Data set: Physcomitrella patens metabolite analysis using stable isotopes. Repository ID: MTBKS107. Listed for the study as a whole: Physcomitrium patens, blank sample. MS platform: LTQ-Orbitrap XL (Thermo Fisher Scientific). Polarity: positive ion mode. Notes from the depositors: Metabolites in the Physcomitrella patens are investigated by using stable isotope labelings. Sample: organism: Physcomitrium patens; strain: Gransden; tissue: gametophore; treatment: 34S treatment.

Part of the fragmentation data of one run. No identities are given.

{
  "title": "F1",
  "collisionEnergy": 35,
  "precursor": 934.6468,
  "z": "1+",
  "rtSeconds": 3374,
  "peak_list": [[657.198, 100], [314.225, 87], [853.325, 72], [916.677, 65], [576.659, 61], [683.661, 60], [681.949, 53], [583.942, 50], [871.558, 49], [337.200, 46], [825.775, 45], [805.693, 43], [325.393, 43], [594.423, 38], [565.008, 38], [338.217, 37], [593.561, 34], [900.871, 32], [890.584, 31], [860.688, 29], [702.615, 28], [854.644, 28], [807.643, 26], [708.749, 26], [794.680, 24], [737.951, 24], [738.714, 22], [755.826, 21], [626.906, 19], [843.347, 18], [660.330, 17], [565.864, 15], [603.629, 15], [833.998, 15], [575.668, 15], [714.850, 13]]
}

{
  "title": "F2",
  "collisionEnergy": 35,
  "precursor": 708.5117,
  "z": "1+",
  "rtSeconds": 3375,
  "peak_list": [[664.346, 100], [663.329, 90], [608.294, 9], [607.410, 8]]
}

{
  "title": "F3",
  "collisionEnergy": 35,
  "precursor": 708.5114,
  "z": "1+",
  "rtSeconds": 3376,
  "peak_list": [[663.280, 100], [664.330, 28], [607.323, 9]]
}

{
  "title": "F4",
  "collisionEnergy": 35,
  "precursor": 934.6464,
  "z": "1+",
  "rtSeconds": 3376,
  "peak_list": [[575.533, 100], [337.288, 52], [593.585, 42], [737.253, 18], [870.994, 18], [915.404, 15], [547.627, 15], [753.357, 12], [684.562, 12], [683.393, 11], [845.269, 11], [835.508, 10], [797.847, 9], [407.357, 8], [853.468, 7], [658.346, 7], [635.641, 6], [411.119, 6], [735.140, 6], [829.464, 6], [636.521, 5], [715.224, 5], [755.363, 5], [850.741, 5], [592.350, 4], [799.449, 4], [563.297, 4]]
}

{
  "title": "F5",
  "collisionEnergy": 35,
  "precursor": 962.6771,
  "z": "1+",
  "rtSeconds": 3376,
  "peak_list": [[575.457, 100], [313.287, 68], [337.359, 43], [593.559, 11]]
}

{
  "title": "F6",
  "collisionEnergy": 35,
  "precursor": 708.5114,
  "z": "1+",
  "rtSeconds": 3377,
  "peak_list": [[663.311, 100], [664.329, 62], [607.329, 8], [608.384, 6]]
}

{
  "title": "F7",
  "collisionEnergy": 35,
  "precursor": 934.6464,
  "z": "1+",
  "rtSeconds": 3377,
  "peak_list": [[313.245, 100], [547.501, 76], [338.188, 70], [913.745, 39], [849.162, 35], [917.398, 33], [576.706, 32], [337.249, 31], [871.430, 30], [899.398, 28], [656.394, 28], [629.019, 28], [659.614, 28], [682.928, 28], [901.191, 26], [426.921, 25], [770.886, 25], [655.294, 24], [707.626, 22], [898.744, 21], [859.405, 21], [410.326, 19], [497.398, 19], [593.545, 19], [657.284, 19], [575.225, 18], [795.729, 18], [738.218, 18], [489.495, 16], [793.707, 16], [592.245, 15], [873.016, 15], [763.691, 14], [788.894, 14], [444.263, 13], [555.595, 13]]
}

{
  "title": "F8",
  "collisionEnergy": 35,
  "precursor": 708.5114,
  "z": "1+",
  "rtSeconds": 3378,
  "peak_list": [[663.371, 100], [664.353, 20], [607.257, 9]]
}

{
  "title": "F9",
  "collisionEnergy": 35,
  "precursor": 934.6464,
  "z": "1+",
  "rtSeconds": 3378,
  "peak_list": [[575.536, 100], [313.283, 81], [337.379, 24], [593.241, 23], [718.919, 17], [655.374, 14], [736.854, 13], [309.363, 12], [685.292, 12], [645.110, 12], [423.521, 12], [641.416, 11], [319.096, 10], [916.579, 9], [855.398, 8], [592.545, 8], [853.337, 7], [547.422, 7], [580.361, 7], [755.684, 6], [752.545, 6], [565.529, 5], [843.448, 5], [834.857, 5], [902.556, 5], [825.168, 5], [915.691, 5]]
}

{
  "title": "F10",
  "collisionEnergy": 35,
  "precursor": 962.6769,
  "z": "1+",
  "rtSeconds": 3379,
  "peak_list": [[575.421, 100], [313.366, 61], [337.363, 39], [593.427, 10]]
}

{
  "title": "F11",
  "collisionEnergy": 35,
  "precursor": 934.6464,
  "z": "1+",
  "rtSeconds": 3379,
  "peak_list": [[576.593, 100], [803.871, 83], [655.492, 78], [314.308, 77], [547.531, 68], [338.221, 67], [871.598, 66], [658.383, 63], [888.187, 55], [901.709, 53], [706.176, 49], [643.628, 38], [676.390, 38], [500.968, 37], [656.349, 36], [918.164, 36], [498.470, 35], [838.584, 33], [902.913, 33], [772.246, 32], [903.895, 27], [853.887, 27], [791.537, 27], [831.587, 26], [761.682, 26], [548.679, 25], [309.941, 25], [793.518, 25], [807.366, 24], [723.009, 24], [755.376, 24], [575.482, 23], [565.091, 21], [888.957, 21], [709.044, 20], [919.905, 19]]
}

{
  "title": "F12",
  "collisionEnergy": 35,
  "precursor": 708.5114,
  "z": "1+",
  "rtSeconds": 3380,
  "peak_list": [[663.347, 100], [664.321, 23], [607.336, 8]]
}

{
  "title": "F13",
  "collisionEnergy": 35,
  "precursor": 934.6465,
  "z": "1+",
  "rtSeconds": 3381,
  "peak_list": [[313.293, 100], [575.440, 78], [593.157, 55], [337.288, 51], [592.195, 12], [737.568, 12], [736.917, 5]]
}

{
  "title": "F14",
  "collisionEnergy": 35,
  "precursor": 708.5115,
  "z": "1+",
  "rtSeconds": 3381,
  "peak_list": [[663.310, 100], [607.316, 11]]
}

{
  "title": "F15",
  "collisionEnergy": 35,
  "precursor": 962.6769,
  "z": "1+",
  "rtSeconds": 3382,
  "peak_list": [[575.434, 100], [313.381, 60], [337.292, 41], [593.377, 10]]
}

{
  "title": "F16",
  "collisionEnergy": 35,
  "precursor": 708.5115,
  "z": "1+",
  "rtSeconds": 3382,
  "peak_list": [[664.365, 100], [663.482, 68], [608.354, 11], [607.329, 6]]
}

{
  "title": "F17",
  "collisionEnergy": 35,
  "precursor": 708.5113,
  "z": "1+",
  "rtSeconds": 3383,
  "peak_list": [[663.310, 100], [664.341, 29], [607.316, 10]]
}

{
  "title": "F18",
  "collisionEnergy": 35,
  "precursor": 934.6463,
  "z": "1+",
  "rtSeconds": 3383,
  "peak_list": [[575.476, 100], [593.422, 52], [547.237, 46], [870.996, 45], [591.719, 39], [808.027, 30], [312.865, 29], [867.564, 27], [918.013, 26], [828.916, 25], [835.768, 24], [592.525, 23], [547.892, 22], [609.442, 20], [914.914, 19], [919.372, 18], [688.682, 17], [737.408, 16], [320.964, 15], [560.183, 15], [690.581, 14], [898.237, 13], [735.967, 12], [567.398, 12], [623.266, 11], [853.658, 11], [689.498, 10], [708.999, 10], [655.047, 10], [398.788, 10], [443.503, 9], [728.048, 9], [916.708, 8], [760.182, 8], [627.822, 8], [788.670, 8]]
}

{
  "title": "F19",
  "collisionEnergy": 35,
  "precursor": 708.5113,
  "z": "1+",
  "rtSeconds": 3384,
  "peak_list": [[664.336, 100], [663.333, 75], [608.308, 11], [607.328, 6]]
}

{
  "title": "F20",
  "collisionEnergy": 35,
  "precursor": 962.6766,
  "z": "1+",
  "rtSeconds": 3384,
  "peak_list": [[575.406, 100], [313.270, 63], [337.252, 37], [593.412, 10]]
}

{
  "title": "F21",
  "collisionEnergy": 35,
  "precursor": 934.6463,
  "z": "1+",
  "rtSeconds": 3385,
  "peak_list": [[313.342, 100], [641.440, 79], [547.399, 73], [576.519, 70], [825.865, 43], [428.669, 40], [314.274, 39], [889.103, 39], [309.369, 38], [593.325, 33], [903.186, 32], [644.878, 31], [548.367, 31], [668.199, 29], [575.843, 27], [853.807, 26], [625.395, 25], [917.815, 25], [890.114, 24], [721.772, 24], [412.014, 24], [871.617, 23], [823.667, 22], [804.641, 21], [885.756, 20], [778.683, 20], [807.905, 19], [483.492, 18], [541.947, 18], [431.265, 18], [717.741, 17], [918.560, 17], [537.034, 17], [319.131, 16], [861.804, 15], [669.645, 15]]
}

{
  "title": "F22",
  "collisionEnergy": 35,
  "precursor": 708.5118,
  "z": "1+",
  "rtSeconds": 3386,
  "peak_list": [[663.296, 100], [664.328, 25], [607.268, 9]]
}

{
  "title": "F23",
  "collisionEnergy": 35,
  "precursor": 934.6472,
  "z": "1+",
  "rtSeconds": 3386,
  "peak_list": [[313.378, 100], [575.594, 31], [547.393, 26], [574.775, 23], [592.201, 23], [593.517, 21], [871.575, 20], [655.197, 15], [422.518, 13], [681.304, 10], [309.002, 10], [775.616, 8], [384.368, 7], [905.565, 7], [632.570, 7], [857.615, 6], [813.293, 6], [573.044, 5], [635.133, 5], [917.577, 5], [885.585, 5], [540.033, 5], [902.835, 5], [809.020, 5], [444.742, 5], [737.380, 5], [841.761, 4]]
}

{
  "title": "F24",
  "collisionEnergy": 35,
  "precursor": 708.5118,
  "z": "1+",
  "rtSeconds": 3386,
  "peak_list": [[664.348, 100], [663.476, 81], [608.388, 12], [607.305, 7]]
}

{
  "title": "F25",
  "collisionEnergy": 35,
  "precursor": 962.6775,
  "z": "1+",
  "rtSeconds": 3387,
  "peak_list": [[575.499, 100], [313.272, 55], [337.348, 43], [593.514, 11], [592.646, 5], [573.569, 4]]
}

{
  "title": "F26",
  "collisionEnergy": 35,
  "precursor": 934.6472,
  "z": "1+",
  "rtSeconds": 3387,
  "peak_list": [[871.586, 100], [309.330, 86], [547.604, 56], [313.334, 47], [655.464, 47], [888.969, 44], [548.439, 32], [337.288, 31], [576.675, 25], [867.664, 25], [898.681, 22], [593.138, 17], [584.604, 16], [861.704, 15], [593.915, 15], [843.170, 14], [781.722, 14], [690.607, 14], [645.460, 13], [647.843, 13], [885.978, 13], [854.833, 12], [917.526, 12], [745.514, 12], [870.285, 11], [902.941, 10], [656.396, 10], [553.540, 10], [519.671, 9], [601.432, 9], [623.387, 8], [892.024, 8], [885.365, 8], [706.375, 7], [486.056, 7], [903.796, 6]]
}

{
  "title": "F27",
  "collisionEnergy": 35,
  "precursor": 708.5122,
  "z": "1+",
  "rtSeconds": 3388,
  "peak_list": [[663.326, 100], [664.315, 18], [607.270, 9]]
}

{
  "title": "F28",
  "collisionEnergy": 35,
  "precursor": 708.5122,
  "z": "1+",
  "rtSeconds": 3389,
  "peak_list": [[664.332, 100], [663.338, 79], [607.448, 9], [608.345, 8]]
}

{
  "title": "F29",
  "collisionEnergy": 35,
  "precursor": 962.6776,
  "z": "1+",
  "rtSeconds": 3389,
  "peak_list": [[575.462, 100], [313.351, 74], [337.383, 51], [593.192, 18], [574.836, 15]]
}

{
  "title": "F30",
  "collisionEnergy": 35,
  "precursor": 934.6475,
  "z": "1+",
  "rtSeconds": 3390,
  "peak_list": [[313.340, 100], [655.418, 76], [547.505, 63], [576.643, 62], [594.357, 59], [889.413, 59], [314.305, 52], [871.631, 41], [867.568, 38], [729.808, 35], [917.307, 35], [809.374, 35], [683.654, 26], [852.684, 26], [817.518, 24], [689.185, 21], [454.772, 20], [825.870, 19], [412.021, 19], [529.610, 18], [916.616, 18], [919.050, 17], [579.401, 17], [681.396, 16], [589.229, 16], [872.621, 15], [575.582, 15], [854.392, 14], [281.212, 14], [719.532, 14], [548.341, 13], [523.132, 13], [623.572, 13], [771.883, 13], [887.863, 13], [566.171, 13]]
}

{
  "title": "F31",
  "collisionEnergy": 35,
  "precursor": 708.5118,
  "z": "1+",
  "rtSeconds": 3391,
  "peak_list": [[663.315, 100], [664.311, 15], [607.342, 9]]
}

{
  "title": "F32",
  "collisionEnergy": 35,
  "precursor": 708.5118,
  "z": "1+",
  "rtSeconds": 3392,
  "peak_list": [[664.327, 100], [663.304, 72], [608.360, 10], [607.259, 7]]
}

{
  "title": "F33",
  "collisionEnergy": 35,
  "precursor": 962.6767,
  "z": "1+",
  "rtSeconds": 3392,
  "peak_list": [[575.534, 100], [313.297, 71], [337.296, 52], [574.881, 24], [593.406, 13], [573.507, 5], [592.594, 5], [705.438, 4]]
}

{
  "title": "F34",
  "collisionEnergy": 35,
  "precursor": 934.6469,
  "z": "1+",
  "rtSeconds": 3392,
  "peak_list": [[656.432, 100], [547.540, 79], [548.576, 67], [853.535, 60], [657.391, 57], [593.016, 49], [835.807, 44], [635.737, 41], [889.387, 40], [470.925, 35], [884.641, 35], [754.438, 33], [338.391, 30], [531.351, 28], [890.671, 27], [594.744, 26], [557.646, 24], [877.816, 24], [646.789, 23], [829.364, 22], [447.459, 22], [596.300, 22], [309.114, 21], [341.255, 21], [696.450, 21], [871.367, 20], [627.494, 20], [431.296, 20], [858.958, 19], [799.798, 19], [500.256, 18], [735.244, 18], [854.638, 17], [872.529, 17], [861.477, 17], [324.897, 17]]
}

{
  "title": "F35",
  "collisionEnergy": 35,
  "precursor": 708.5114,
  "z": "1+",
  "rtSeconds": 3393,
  "peak_list": [[663.359, 100], [664.318, 26], [607.226, 9]]
}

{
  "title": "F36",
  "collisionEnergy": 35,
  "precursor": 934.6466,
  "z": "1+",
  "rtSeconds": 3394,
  "peak_list": [[313.337, 100], [547.502, 36], [870.933, 33], [337.296, 18], [575.636, 17], [592.996, 15], [309.321, 14], [593.693, 12], [759.902, 11], [853.824, 10], [889.208, 10], [741.746, 10], [753.729, 10], [834.569, 9], [481.379, 8], [720.353, 7], [655.491, 7], [916.635, 6], [825.663, 6], [493.603, 6], [565.834, 6], [679.376, 6], [604.589, 5], [817.827, 5], [631.100, 5], [737.426, 5], [689.271, 5], [898.400, 5], [656.231, 5], [623.672, 5], [740.430, 5], [709.815, 4]]
}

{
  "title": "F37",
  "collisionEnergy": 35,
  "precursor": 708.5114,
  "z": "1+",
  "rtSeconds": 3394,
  "peak_list": [[664.352, 100], [663.469, 73], [608.380, 12], [607.293, 7]]
}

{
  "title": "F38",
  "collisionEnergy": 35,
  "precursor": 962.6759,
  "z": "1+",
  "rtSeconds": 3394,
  "peak_list": [[575.356, 100], [313.295, 60], [337.285, 32], [593.508, 10], [573.450, 5], [705.462, 4]]
}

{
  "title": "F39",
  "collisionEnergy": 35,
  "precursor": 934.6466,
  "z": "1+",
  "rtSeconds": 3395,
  "peak_list": [[313.374, 100], [547.625, 62], [314.368, 24], [888.991, 22], [481.587, 19], [825.597, 17], [337.864, 15], [574.659, 15], [871.666, 14], [867.466, 14], [681.581, 13], [802.253, 11], [656.166, 11], [719.414, 11], [601.528, 11], [657.504, 11], [593.281, 10], [701.514, 10], [854.056, 10], [310.202, 9], [678.034, 9], [495.408, 9], [566.380, 9], [309.346, 8], [785.251, 8], [836.877, 8], [792.347, 7], [391.673, 7], [576.501, 7], [737.988, 7], [709.210, 7], [875.967, 7], [736.587, 7], [655.534, 7], [637.185, 7], [565.315, 7]]
}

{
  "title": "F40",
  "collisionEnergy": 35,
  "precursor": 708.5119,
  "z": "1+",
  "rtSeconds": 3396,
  "peak_list": [[663.328, 100], [664.326, 25], [607.337, 9]]
}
